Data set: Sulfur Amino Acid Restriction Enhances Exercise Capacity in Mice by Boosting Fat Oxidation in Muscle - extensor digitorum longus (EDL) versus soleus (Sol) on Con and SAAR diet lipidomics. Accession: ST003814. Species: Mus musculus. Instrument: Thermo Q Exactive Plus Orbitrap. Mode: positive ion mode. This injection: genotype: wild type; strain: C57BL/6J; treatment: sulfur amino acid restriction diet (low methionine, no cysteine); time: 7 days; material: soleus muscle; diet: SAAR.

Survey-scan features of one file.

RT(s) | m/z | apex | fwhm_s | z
1091 | 854.743 | 3.0e5 | 15 | -
1092 | 437.362 | 9.9e5 | 11 | 1
1092 | 974.871 | 6.9e5 | 35 | 1
1092 | 888.708 | 5.4e5 | 15 | -
1092 | 761.677 | 3.4e5 | 39 | -
1093 | 913.746 | 9.4e5 | 15 | 1
1093 | 922.752 | 3.3e5 | 13 | -
1095 | 800.667 | 2.1e6 | 10 | 1
1095 | 528.477 | 8.7e5 | 8 | 1
1095 | 522.560 | 7.7e5 | 10 | 1
1095 | 810.659 | 6.6e5 | 18 | 1
1095 | 646.933 | 5.8e5 | 10 | 1
1095 | 875.770 | 5.7e5 | 15 | -
1095 | 962.873 | 4.1e5 | 21 | 1
1095 | 917.720 | 4.0e5 | 11 | 1
1095 | 609.666 | 3.4e5 | 6 | -
1095 | 598.555 | 3.4e5 | 6 | -
1096 | 759.671 | 2.5e6 | 40 | -
1096 | 539.482 | 1.2e6 | 10 | -
1096 | 628.466 | 1.1e6 | 18 | -
1096 | 741.599 | 9.6e5 | 11 | 1
1096 | 681.418 | 8.9e5 | 10 | 1
1096 | 511.450 | 8.6e5 | 8 | 1
1096 | 765.679 | 7.3e5 | 8 | -
1096 | 692.727 | 6.9e5 | 24 | 1
1096 | 604.538 | 3.7e5 | 14 | -
1098 | 820.738 | 2.9e6 | 11 | 1
1098 | 774.659 | 2.0e6 | 17 | 1
1098 | 605.622 | 5.6e5 | 22 | 1
1098 | 603.534 | 5.3e5 | 28 | -
1098 | 923.768 | 3.5e5 | 34 | 1
1099 | 746.676 | 2.3e6 | 91 | 1
1099 | 818.720 | 2.3e6 | 11 | 1
1099 | 845.722 | 1.2e6 | 20 | 1
1099 | 857.758 | 7.1e5 | 17 | -
1099 | 622.649 | 6.5e5 | 24 | 1
1099 | 542.492 | 5.7e5 | 10 | -
1099 | 464.373 | 5.5e5 | 70 | -
1099 | 791.732 | 3.8e5 | 45 | -
1099 | 767.779 | 3.1e5 | 70 | -
1099 | 777.718 | 3.1e5 | 80 | -
1100 | 871.737 | 2.9e6 | 17 | -
1100 | 627.462 | 2.3e6 | 17 | -
1100 | 525.466 | 2.0e6 | 8 | 1
1100 | 932.826 | 1.6e6 | 20 | 1
1100 | 784.728 | 1.3e6 | 70 | 1
1100 | 946.842 | 1.3e6 | 32 | 1
1100 | 730.681 | 9.2e5 | 80 | -
1100 | 876.765 | 7.4e5 | 29 | -
1100 | 946.806 | 6.8e5 | 17 | 1
1100 | 698.628 | 5.8e5 | 15 | 1
1100 | 938.779 | 5.6e5 | 31 | -
1100 | 832.701 | 5.1e5 | 14 | 1
1100 | 873.745 | 5.1e5 | 18 | -
1100 | 891.568 | 4.8e5 | 8 | -
1100 | 479.319 | 3.9e5 | 40 | -
1100 | 798.691 | 3.6e5 | 39 | -
1100 | 744.679 | 3.1e5 | 18 | -
1102 | 358.200 | 2.9e6 | 40 | -
1102 | 944.827 | 1.5e6 | 38 | 1
1102 | 828.698 | 7.0e5 | 10 | 1
1102 | 479.392 | 6.5e5 | 89 | -
1102 | 900.765 | 4.8e5 | 33 | 1
1102 | 880.794 | 3.5e5 | 24 | -
1103 | 939.761 | 1.0e6 | 15 | 1
1103 | 836.675 | 7.5e5 | 13 | 1
1103 | 727.578 | 6.9e5 | 8 | 1
1103 | 556.529 | 6.9e5 | 10 | -
1103 | 936.765 | 6.2e5 | 15 | 1
1103 | 526.315 | 4.1e5 | 148 | -
1103 | 953.791 | 3.7e5 | 24 | -
1105 | 832.738 | 2.3e6 | 13 | 1
1105 | 872.741 | 1.9e6 | 18 | -
1105 | 376.211 | 1.6e6 | 40 | -
1105 | 736.542 | 1.2e6 | 68 | -
1105 | 780.568 | 9.6e5 | 29 | -
1105 | 760.585 | 8.3e5 | 8 | -
1105 | 767.614 | 5.4e5 | 13 | 1
1105 | 929.792 | 4.0e5 | 21 | -
1105 | 836.606 | 3.7e5 | 11 | -
1105 | 848.667 | 3.3e5 | 35 | -
1105 | 383.330 | 3.3e5 | 11 | -
1105 | 760.525 | 3.2e5 | 20 | -
1105 | 745.506 | 3.0e5 | 21 | -
1106 | 724.644 | 2.8e6 | 13 | 1
1106 | 958.842 | 2.7e6 | 15 | 1
1106 | 394.221 | 1.8e6 | 68 | -
1106 | 972.858 | 1.6e6 | 21 | 1
1106 | 906.810 | 7.3e5 | 17 | 1
1106 | 466.258 | 7.0e5 | 40 | -
1106 | 893.721 | 6.9e5 | 22 | -
1106 | 359.204 | 6.5e5 | 38 | -
1106 | 300.231 | 5.6e5 | 8 | -
1106 | 706.742 | 4.2e5 | 57 | 1
1106 | 922.802 | 3.3e5 | 42 | 1
1106 | 613.271 | 3.1e5 | 39 | -
1107 | 960.821 | 2.9e6 | 13 | 1
1107 | 970.842 | 1.2e6 | 36 | 1
1107 | 844.737 | 1.2e6 | 14 | 1
1107 | 901.682 | 9.1e5 | 10 | 1
1107 | 902.779 | 7.6e5 | 15 | 1
1107 | 988.787 | 6.9e5 | 10 | 1
1107 | 451.486 | 4.6e5 | 14 | -
1107 | 314.247 | 4.3e5 | 10 | -
1107 | 418.221 | 4.2e5 | 34 | -
1109 | 418.258 | 1.5e6 | 42 | 1
1109 | 942.811 | 9.0e5 | 45 | -
1109 | 934.840 | 7.7e5 | 18 | 1
1109 | 869.799 | 6.1e5 | 8 | -
1109 | 892.722 | 5.8e5 | 13 | -
1109 | 832.882 | 5.0e5 | 15 | 1
1109 | 962.780 | 4.4e5 | 15 | 1
1109 | 858.719 | 4.0e5 | 11 | 1
1109 | 817.708 | 3.9e5 | 6 | -
1109 | 251.164 | 3.7e5 | 40 | -
1109 | 928.796 | 3.2e5 | 10 | -
1110 | 858.753 | 2.3e6 | 8 | 1
1110 | 478.388 | 2.1e6 | 98 | -
1110 | 984.857 | 1.2e6 | 13 | 1
1110 | 478.316 | 1.1e6 | 197 | -
1110 | 436.268 | 9.5e5 | 40 | 1
1110 | 793.630 | 8.8e5 | 8 | 1
1110 | 862.692 | 6.6e5 | 14 | 1
1110 | 484.268 | 6.3e5 | 152 | -
1110 | 395.225 | 4.2e5 | 47 | -
1110 | 998.873 | 3.7e5 | 11 | -
1110 | 377.214 | 3.7e5 | 70 | -
1112 | 790.729 | 1.9e6 | 47 | -
1112 | 782.722 | 1.0e6 | 10 | 1
1112 | 870.754 | 9.9e5 | 11 | 1
1112 | 919.737 | 6.4e5 | 27 | 1
1112 | 737.546 | 6.4e5 | 39 | -
1112 | 818.734 | 5.6e5 | 17 | -
1112 | 654.602 | 5.0e5 | 8 | -
1112 | 796.739 | 3.9e5 | 13 | 1
1113 | 572.539 | 1.7e6 | 13 | 1
1113 | 960.856 | 8.7e5 | 34 | 1
1113 | 607.493 | 7.5e5 | 7 | -
1113 | 540.534 | 7.2e5 | 8 | -
1114 | 808.739 | 2.2e6 | 14 | 1
1114 | 868.680 | 7.9e5 | 11 | -
1114 | 465.502 | 5.3e5 | 22 | -
1114 | 808.703 | 4.0e5 | 14 | -
1114 | 809.707 | 3.9e5 | 8 | -
1116 | 641.478 | 3.0e6 | 20 | 1
1116 | 937.822 | 7.7e5 | 34 | 1
1116 | 598.575 | 7.1e5 | 7 | -
1116 | 968.910 | 6.9e5 | 11 | 1
1116 | 319.189 | 5.6e5 | 8 | -
1116 | 477.444 | 5.1e5 | 8 | -
1116 | 951.881 | 5.0e5 | 10 | -
1116 | 581.549 | 4.9e5 | 7 | -
1116 | 387.252 | 4.8e5 | 8 | -
1116 | 727.563 | 4.6e5 | 6 | -
1116 | 600.556 | 4.0e5 | 18 | -
1116 | 439.283 | 3.5e5 | 8 | -
1116 | 439.377 | 3.5e5 | 11 | -
1117 | 713.549 | 3.0e6 | 10 | 1
1117 | 853.680 | 2.8e6 | 11 | 1
1117 | 891.696 | 2.6e6 | 11 | 1
1117 | 603.440 | 2.5e6 | 10 | 1
1117 | 645.486 | 2.3e6 | 10 | 1
1117 | 535.377 | 2.0e6 | 11 | 1
1117 | 467.315 | 1.9e6 | 11 | 1
1117 | 920.824 | 1.9e6 | 32 | 1
1117 | 577.424 | 1.7e6 | 10 | 1
1117 | 509.362 | 1.6e6 | 10 | 1
1117 | 441.299 | 1.6e6 | 10 | 1
1117 | 399.252 | 1.6e6 | 10 | 1
1117 | 854.700 | 1.4e6 | 10 | 1
1117 | 591.440 | 1.4e6 | 10 | 1
1117 | 671.502 | 1.2e6 | 10 | 1
1117 | 811.919 | 1.2e6 | 10 | 1
1117 | 884.712 | 1.2e6 | 10 | 1
1117 | 826.668 | 1.2e6 | 10 | 1
1117 | 659.502 | 1.2e6 | 10 | 1
1117 | 331.189 | 1.1e6 | 10 | -
1117 | 926.720 | 9.7e5 | 10 | 1
1117 | 777.615 | 8.3e5 | 10 | 1
1117 | 763.603 | 8.1e5 | 10 | -
1117 | 936.742 | 6.8e5 | 11 | 1
1117 | 833.584 | 6.8e5 | 11 | -
1117 | 263.127 | 6.8e5 | 10 | -
1117 | 739.566 | 6.6e5 | 8 | 1
1117 | 922.729 | 6.5e5 | 10 | 1
1117 | 373.236 | 6.3e5 | 10 | -
1117 | 599.554 | 6.3e5 | 10 | -
1117 | 507.346 | 6.2e5 | 11 | -
1117 | 575.409 | 5.9e5 | 8 | -
1117 | 545.507 | 5.6e5 | 13 | -
1117 | 259.241 | 5.6e5 | 11 | -
1117 | 905.713 | 5.4e5 | 10 | -
1117 | 251.127 | 5.4e5 | 11 | -
1117 | 395.366 | 5.3e5 | 7 | -
1117 | 617.455 | 5.2e5 | 10 | -
1117 | 481.330 | 5.1e5 | 8 | -
1117 | 910.726 | 4.9e5 | 10 | 1
1117 | 549.393 | 4.7e5 | 6 | -
1117 | 589.424 | 4.7e5 | 7 | -
1117 | 619.638 | 4.2e5 | 33 | -
1117 | 495.346 | 4.0e5 | 8 | -
1117 | 685.517 | 4.0e5 | 8 | -
1117 | 940.738 | 3.8e5 | 7 | -
1117 | 819.735 | 3.7e5 | 15 | -
1117 | 521.362 | 3.5e5 | 8 | -
1117 | 453.299 | 3.4e5 | 7 | -
1117 | 273.257 | 3.4e5 | 11 | -
1117 | 427.283 | 3.2e5 | 7 | -
1117 | 313.288 | 3.1e5 | 6 | -
1117 | 341.319 | 3.0e5 | 7 | -
1119 | 523.377 | 1.3e6 | 10 | 1
1119 | 455.315 | 1.2e6 | 10 | 1
1119 | 813.402 | 9.1e5 | 10 | 1
1119 | 699.533 | 8.8e5 | 10 | -
1119 | 327.304 | 7.3e5 | 8 | -
1119 | 918.739 | 6.5e5 | 15 | -
1119 | 878.779 | 5.2e5 | 22 | 1
1119 | 869.683 | 3.9e5 | 11 | -
1119 | 667.661 | 3.6e5 | 208 | -
1119 | 730.653 | 3.4e5 | 198 | -
1120 | 834.718 | 1.0e6 | 10 | 1
1120 | 843.666 | 5.9e5 | 8 | -
1120 | 409.382 | 4.2e5 | 8 | -
1120 | 279.158 | 4.2e5 | 197 | -
1120 | 463.428 | 3.7e5 | 8 | -
1120 | 688.633 | 3.3e5 | 85 | -
1120 | 925.782 | 3.2e5 | 8 | -
1121 | 758.712 | 1.5e6 | 92 | -
1121 | 611.456 | 1.3e6 | 8 | 1
1121 | 884.768 | 9.3e5 | 15 | 1
1121 | 842.666 | 6.4e5 | 10 | -
1121 | 699.603 | 6.3e5 | 87 | 1
1121 | 766.775 | 6.0e5 | 60 | -
1121 | 819.643 | 4.2e5 | 15 | 1
1121 | 906.715 | 3.5e5 | 21 | -
1121 | 465.393 | 3.3e5 | 14 | -
1123 | 820.736 | 2.0e6 | 18 | 1
1123 | 904.795 | 8.3e5 | 15 | 1
1123 | 720.758 | 7.2e5 | 32 | -
1123 | 633.653 | 4.0e5 | 35 | -
1123 | 939.783 | 3.8e5 | 66 | -
1124 | 769.631 | 1.0e6 | 10 | 1
1124 | 726.659 | 7.8e5 | 11 | 1
1124 | 547.471 | 6.8e5 | 11 | -
1124 | 826.690 | 5.7e5 | 27 | 1
1126 | 550.591 | 1.0e6 | 8 | -
1126 | 944.754 | 8.9e5 | 13 | 1
1126 | 650.680 | 6.1e5 | 24 | 1
1126 | 888.707 | 4.6e5 | 20 | 1
1126 | 897.772 | 3.4e5 | 13 | -
1127 | 493.424 | 6.9e5 | 15 | -
1127 | 930.811 | 6.5e5 | 11 | 1
1127 | 845.661 | 6.3e5 | 14 | 1
1127 | 904.758 | 4.9e5 | 11 | 1
1127 | 491.409 | 4.3e5 | 11 | -
1127 | 789.985 | 3.4e5 | 8 | -
1127 | 964.794 | 3.3e5 | 29 | 1
1127 | 251.163 | 3.3e5 | 25 | -
1127 | 282.278 | 3.3e5 | 24 | -
1128 | 795.645 | 2.1e6 | 10 | 1
1128 | 852.706 | 1.1e6 | 15 | 1
1128 | 910.784 | 1.0e6 | 18 | 1
1128 | 963.841 | 3.9e5 | 14 | -
1128 | 418.221 | 3.6e5 | 22 | -
1128 | 791.408 | 3.3e5 | 8 | -
1128 | 928.794 | 3.0e5 | 14 | 1
1130 | 915.725 | 4.0e5 | 14 | -
1130 | 899.767 | 3.3e5 | 8 | -
1130 | 721.761 | 3.0e5 | 38 | -
1131 | 567.513 | 1.2e6 | 8 | 1
1131 | 556.508 | 9.0e5 | 8 | 1
1131 | 760.674 | 8.9e5 | 32 | 1
1131 | 573.487 | 6.4e5 | 13 | 1
1131 | 986.872 | 5.9e5 | 20 | 1
1131 | 922.784 | 5.5e5 | 22 | 1
1131 | 592.508 | 5.5e5 | 32 | -
1131 | 539.482 | 5.5e5 | 10 | -
1131 | 570.544 | 4.4e5 | 7 | -
1131 | 626.587 | 4.0e5 | 10 | -
1131 | 584.540 | 3.9e5 | 8 | -
1131 | 647.669 | 3.3e5 | 21 | -
1131 | 773.666 | 3.1e5 | 8 | -
1133 | 929.713 | 1.4e6 | 8 | 1
1133 | 871.677 | 6.7e5 | 13 | 1
1133 | 946.740 | 4.5e5 | 6 | 1
1133 | 748.682 | 3.7e5 | 68 | -
1133 | 739.702 | 3.6e5 | 18 | -
1133 | 767.779 | 3.1e5 | 17 | -
1134 | 873.772 | 3.0e6 | 17 | -
1134 | 553.497 | 1.7e6 | 8 | 1
1134 | 783.672 | 1.7e6 | 31 | 1
1134 | 519.440 | 1.4e6 | 18 | 1
1134 | 584.560 | 1.2e6 | 8 | 1
1134 | 914.722 | 6.6e5 | 15 | -
1134 | 570.523 | 6.4e5 | 7 | 1
1134 | 815.967 | 5.1e5 | 7 | -
1134 | 874.930 | 4.6e5 | 7 | -
1134 | 930.773 | 4.5e5 | 13 | 1
1134 | 600.506 | 3.4e5 | 8 | -
1134 | 759.522 | 3.2e5 | 22 | -
1135 | 920.753 | 2.8e6 | 13 | 1
1135 | 936.800 | 1.3e6 | 18 | 1
1135 | 858.753 | 8.6e5 | 8 | -
1135 | 817.456 | 5.6e5 | 10 | 1
1135 | 870.735 | 5.1e5 | 7 | -
1135 | 796.737 | 4.8e5 | 6 | 1
1135 | 872.732 | 4.0e5 | 6 | -
1135 | 944.791 | 3.2e5 | 11 | -
1137 | 810.754 | 2.4e6 | 10 | 1
1137 | 824.769 | 1.2e6 | 8 | 1
1137 | 797.686 | 8.0e5 | 25 | 1
1137 | 903.809 | 3.8e5 | 10 | -
1137 | 800.684 | 3.5e5 | 15 | -
1137 | 546.284 | 3.2e5 | 68 | -
1137 | 856.700 | 3.1e5 | 8 | -
1138 | 866.777 | 2.4e6 | 8 | 1
1138 | 878.722 | 1.1e6 | 11 | 1
1138 | 941.740 | 8.5e5 | 20 | -
1138 | 599.503 | 6.4e5 | 11 | -
1138 | 479.518 | 5.5e5 | 13 | 1
1138 | 906.809 | 4.2e5 | 13 | 1
1138 | 665.699 | 3.3e5 | 22 | -
1140 | 946.768 | 2.3e6 | 13 | 1
1140 | 571.471 | 9.3e5 | 15 | 1
1140 | 492.404 | 7.7e5 | 77 | -
1140 | 948.800 | 7.6e5 | 17 | 1
1140 | 467.409 | 6.8e5 | 8 | -
1140 | 974.815 | 4.8e5 | 13 | 1
1140 | 838.748 | 4.5e5 | 7 | 1
1140 | 624.639 | 4.0e5 | 159 | -
1140 | 882.716 | 3.9e5 | 10 | 1
1140 | 809.740 | 3.1e5 | 6 | -
1141 | 822.753 | 3.0e6 | 8 | 1
1141 | 847.676 | 2.8e6 | 8 | 1
1141 | 962.815 | 1.3e6 | 20 | 1
1141 | 392.287 | 1.2e6 | 211 | -
1141 | 798.674 | 1.2e6 | 7 | 1
1141 | 897.692 | 7.2e5 | 15 | 1
1141 | 545.456 | 6.9e5 | 18 | -
1141 | 771.646 | 6.6e5 | 8 | 1
1141 | 908.751 | 5.8e5 | 8 | -
1141 | 734.774 | 4.3e5 | 40 | 1
1141 | 666.599 | 3.9e5 | 75 | -
1141 | 956.789 | 3.3e5 | 8 | -
1141 | 523.471 | 3.1e5 | 8 | -
1142 | 825.695 | 9.2e5 | 7 | -
1142 | 884.770 | 6.3e5 | 10 | -
1142 | 843.504 | 5.9e5 | 11 | 1
1142 | 929.825 | 4.8e5 | 7 | -
1142 | 754.738 | 4.4e5 | 95 | -
1142 | 550.555 | 4.3e5 | 8 | -
1142 | 932.827 | 4.2e5 | 17 | -
1142 | 910.748 | 3.7e5 | 26 | -
1142 | 533.527 | 3.6e5 | 8 | -
1144 | 787.747 | 2.2e6 | 93 | -
1144 | 797.660 | 1.5e6 | 8 | 1
1144 | 804.745 | 1.2e6 | 95 | -
1144 | 493.424 | 1.0e6 | 10 | 1
1144 | 429.372 | 8.3e5 | 89 | -
1144 | 549.487 | 8.0e5 | 13 | 1
1144 | 906.774 | 7.2e5 | 13 | 1
1144 | 904.736 | 5.7e5 | 14 | 1
1144 | 748.790 | 4.7e5 | 36 | -
1144 | 568.565 | 4.4e5 | 8 | -
1144 | 633.530 | 3.7e5 | 45 | -
1145 | 880.737 | 2.1e6 | 20 | 1
1145 | 940.737 | 1.2e6 | 20 | -
1145 | 834.754 | 1.1e6 | 10 | -
1145 | 759.716 | 1.0e6 | 85 | 1
1145 | 793.421 | 8.8e5 | 10 | 1
1145 | 493.533 | 6.9e5 | 11 | -
1145 | 908.732 | 6.2e5 | 8 | -
1145 | 792.003 | 5.6e5 | 8 | 1
1145 | 775.680 | 4.8e5 | 8 | -
1145 | 800.758 | 4.1e5 | 75 | 1
1145 | 814.775 | 3.3e5 | 20 | -
1145 | 635.523 | 3.2e5 | 7 | -
1145 | 638.655 | 3.1e5 | 38 | -
1146 | 873.691 | 1.7e6 | 8 | 1
1146 | 575.503 | 9.9e5 | 13 | 1
1146 | 495.440 | 9.2e5 | 15 | 1
1146 | 933.762 | 6.0e5 | 10 | -
1146 | 713.654 | 5.6e5 | 63 | 1
1146 | 510.560 | 4.2e5 | 11 | -
1146 | 924.774 | 3.9e5 | 8 | -
1146 | 767.776 | 3.7e5 | 13 | -
1146 | 691.014 | 3.1e5 | 105 | -
1148 | 950.815 | 2.8e6 | 17 | 1
1148 | 754.690 | 1.3e6 | 11 | 1
1148 | 632.527 | 7.7e5 | 110 | -
1148 | 934.766 | 6.1e5 | 7 | -
1148 | 869.558 | 5.8e5 | 10 | 1
1148 | 851.710 | 5.4e5 | 10 | 1
1148 | 731.684 | 5.1e5 | 81 | -
1148 | 598.490 | 4.2e5 | 18 | -
1148 | 652.671 | 3.5e5 | 38 | -
1148 | 757.736 | 3.0e5 | 39 | -
1149 | 966.752 | 1.7e6 | 11 | 1
1149 | 519.440 | 1.7e6 | 10 | 1
1149 | 744.697 | 1.1e6 | 98 | 1
